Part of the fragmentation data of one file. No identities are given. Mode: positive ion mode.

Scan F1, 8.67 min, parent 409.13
160.98 : 0.07, 220.12 : 0.06, 221.07 : 0.19, 222.09 : 0.05, 240.07 : 0.08, 248.12 : 0.06, 249.05 : 0.12, 250.11 : 0.37, 266.11 : 0.30, 294.11 : 0.07, 318.11 : 0.07, 318.96 : 0.04, 348.04 : 0.06, 362.31 : 0.26, 363.18 : 0.07, 364.17 : 0.05, 365.20 : 0.05, 376.24 : 1.00, 377.25 : 0.22, 378.26 : 0.06, 380.13 : 0.07, 390.16 : 0.29, 391.14 : 0.29, 392.20 : 0.06, 393.27 : 0.17, 394.37 : 0.05, 399.15 : 0.06, 399.93 : 0.08

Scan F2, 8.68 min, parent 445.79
244.19 : 0.06, 314.07 : 0.05, 329.19 : 0.07, 330.13 : 0.05, 338.68 : 0.12, 354.55 : 0.05, 355.12 : 0.16, 355.84 : 0.07, 366.48 : 0.08, 384.05 : 0.05, 385.14 : 0.18, 386.19 : 0.07, 398.81 : 1.00, 400.18 : 0.07, 401.12 : 0.09, 409.18 : 0.11, 410.20 : 0.06, 414.08 : 0.05, 415.05 : 0.12, 416.12 : 0.06, 424.43 : 0.07, 426.27 : 0.22, 427.19 : 0.46, 428.17 : 0.38, 429.08 : 0.21, 435.20 : 0.07, 435.99 : 0.28, 436.96 : 0.16

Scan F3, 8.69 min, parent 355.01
148.05 : 0.11, 200.07 : 0.28, 212.23 : 0.10, 243.84 : 0.18, 265.32 : 0.42, 273.37 : 0.69, 273.94 : 0.28, 275.05 : 0.19, 282.03 : 0.50, 294.42 : 0.14, 298.32 : 0.10, 303.09 : 0.28, 308.18 : 0.18, 309.41 : 0.12, 310.14 : 0.18, 310.69 : 0.11, 318.23 : 0.11, 319.07 : 0.32, 323.96 : 0.10, 325.23 : 0.87, 333.05 : 0.11, 334.05 : 0.17, 337.04 : 0.32, 338.32 : 0.11, 345.04 : 0.12, 345.85 : 1.00, 346.63 : 0.19, 347.23 : 0.13

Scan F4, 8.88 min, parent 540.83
393.10 : 0.12, 411.26 : 0.12, 412.24 : 0.11, 424.25 : 0.28, 425.20 : 0.16, 426.20 : 0.17, 439.44 : 0.13, 442.20 : 0.14, 450.64 : 0.14, 466.08 : 0.13, 479.21 : 0.17, 480.08 : 0.20, 487.04 : 0.11, 495.16 : 0.12, 496.12 : 0.31, 497.45 : 0.14, 509.95 : 0.25, 517.65 : 0.13, 521.25 : 0.54, 522.20 : 1.00, 523.19 : 0.62, 524.20 : 0.26, 525.92 : 0.12, 527.59 : 0.12, 528.49 : 0.13, 530.59 : 0.61, 531.34 : 0.14, 531.88 : 0.13

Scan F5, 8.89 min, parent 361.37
147.82 : 0.06, 175.01 : 0.06, 212.94 : 0.10, 214.05 : 0.08, 217.07 : 0.06, 226.96 : 0.17, 228.05 : 0.06, 229.00 : 0.12, 243.07 : 0.07, 245.03 : 1.00, 246.13 : 0.14, 270.26 : 0.13, 271.16 : 0.10, 281.06 : 0.11, 300.96 : 0.16, 315.21 : 0.08, 317.11 : 0.09, 318.12 : 0.09, 325.00 : 0.15, 330.25 : 0.07, 331.01 : 0.07, 338.10 : 0.11, 342.18 : 0.49, 343.11 : 0.68, 344.09 : 0.30, 351.15 : 0.17, 351.68 : 0.31, 352.62 : 0.07

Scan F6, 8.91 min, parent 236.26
69.83 : 0.07, 109.85 : 0.44, 137.91 : 0.12, 148.88 : 0.03, 162.02 : 0.56, 162.95 : 0.08, 165.90 : 1.00, 166.92 : 0.11, 189.94 : 0.23, 190.99 : 0.09, 191.96 : 0.04, 207.05 : 0.63, 208.07 : 0.10, 209.03 : 0.06, 217.00 : 0.26, 218.00 : 0.16, 219.00 : 0.04, 226.77 : 0.03

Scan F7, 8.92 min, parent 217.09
68.89 : 0.06, 109.98 : 0.06, 122.24 : 0.07, 123.01 : 0.17, 135.09 : 0.07, 137.03 : 0.60, 138.03 : 0.06, 144.07 : 0.11, 147.01 : 0.04, 147.94 : 0.06, 148.88 : 1.00, 150.04 : 0.03, 162.04 : 0.09, 163.94 : 0.04, 172.02 : 0.15, 173.12 : 0.06, 173.98 : 0.07, 175.03 : 0.04, 176.13 : 0.06, 189.02 : 0.75, 190.00 : 0.38, 198.97 : 0.30, 200.04 : 0.23

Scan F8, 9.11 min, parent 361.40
174.87 : 0.11, 213.06 : 0.08, 214.01 : 0.24, 226.99 : 0.12, 228.10 : 0.11, 229.04 : 0.14, 244.98 : 1.00, 245.97 : 0.22, 263.13 : 0.09, 270.02 : 0.26, 270.64 : 0.14, 271.38 : 0.24, 272.14 : 0.13, 280.11 : 0.08, 281.08 : 0.36, 300.80 : 0.19, 314.96 : 0.15, 316.15 : 0.13, 324.93 : 0.18, 330.17 : 0.13, 331.32 : 0.08, 338.33 : 0.19, 342.04 : 0.44, 343.13 : 0.68, 344.10 : 0.24, 351.09 : 0.14, 351.84 : 0.47, 352.61 : 0.14

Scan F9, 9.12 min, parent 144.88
71.81 : 0.04, 83.86 : 0.08, 84.86 : 0.05, 87.86 : 0.04, 96.78 : 0.06, 97.85 : 0.46, 98.81 : 0.13, 101.93 : 0.10, 102.86 : 1.00, 103.74 : 0.85, 113.98 : 0.05, 114.94 : 0.05, 115.94 : 0.16, 116.85 : 0.32, 121.84 : 0.07, 125.87 : 0.19, 126.89 : 0.15, 127.95 : 0.04

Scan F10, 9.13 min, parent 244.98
119.88 : 0.29, 128.95 : 0.07, 129.96 : 0.04, 146.93 : 0.22, 147.89 : 0.06, 154.94 : 0.04, 155.96 : 0.04, 169.04 : 0.03, 170.92 : 0.05, 181.00 : 0.22, 184.92 : 0.22, 198.06 : 0.10, 198.95 : 0.10, 200.01 : 0.09, 201.07 : 0.06, 202.92 : 0.09, 204.04 : 0.04, 209.10 : 0.04, 214.10 : 0.05, 216.01 : 0.07, 217.04 : 0.79, 226.03 : 0.49, 227.00 : 1.00, 228.01 : 0.21, 234.87 : 0.05, 235.62 : 0.05, 236.22 : 0.05

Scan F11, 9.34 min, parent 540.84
411.33 : 0.10, 412.21 : 0.11, 424.26 : 0.12, 425.29 : 0.12, 426.24 : 0.10, 449.59 : 0.11, 451.12 : 0.14, 479.29 : 0.14, 480.29 : 0.22, 481.12 : 0.09, 481.90 : 0.12, 487.18 : 0.15, 495.20 : 0.17, 496.11 : 0.17, 496.98 : 0.09, 498.09 : 0.09, 503.88 : 0.10, 509.98 : 0.22, 511.14 : 0.09, 511.97 : 0.09, 513.45 : 0.14, 518.80 : 0.12, 521.31 : 0.33, 522.17 : 1.00, 523.15 : 0.56, 524.28 : 0.24, 530.54 : 0.34, 531.47 : 0.15

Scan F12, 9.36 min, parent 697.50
525.02 : 0.11, 549.29 : 0.16, 550.13 : 0.23, 568.04 : 0.15, 581.45 : 0.18, 582.18 : 0.12, 607.53 : 0.25, 623.27 : 0.14, 625.21 : 0.12, 631.14 : 0.11, 633.13 : 0.20, 634.36 : 0.17, 638.89 : 0.19, 646.59 : 0.13, 652.31 : 0.57, 653.24 : 0.33, 666.02 : 0.25, 674.15 : 0.13, 678.16 : 0.99, 678.72 : 0.30, 679.33 : 1.00, 680.25 : 0.48, 681.03 : 0.18, 681.82 : 0.15, 682.45 : 0.20, 684.88 : 0.14, 687.01 : 0.13, 687.75 : 0.17

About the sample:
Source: Streptomyces coelicolor
Acquired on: LTQ FT
Preparation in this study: nanoDESI-MS directly from colonies on agar; polar and non-polar extraction solvents; LTQ FT instrument.
Sample: treatment: untreated control; time: day 5; material: colony on agar; method: nanoDESI-MS polar
Dataset: Streptomyces coelicolor vs. bacterial signaling molecules
MassIVE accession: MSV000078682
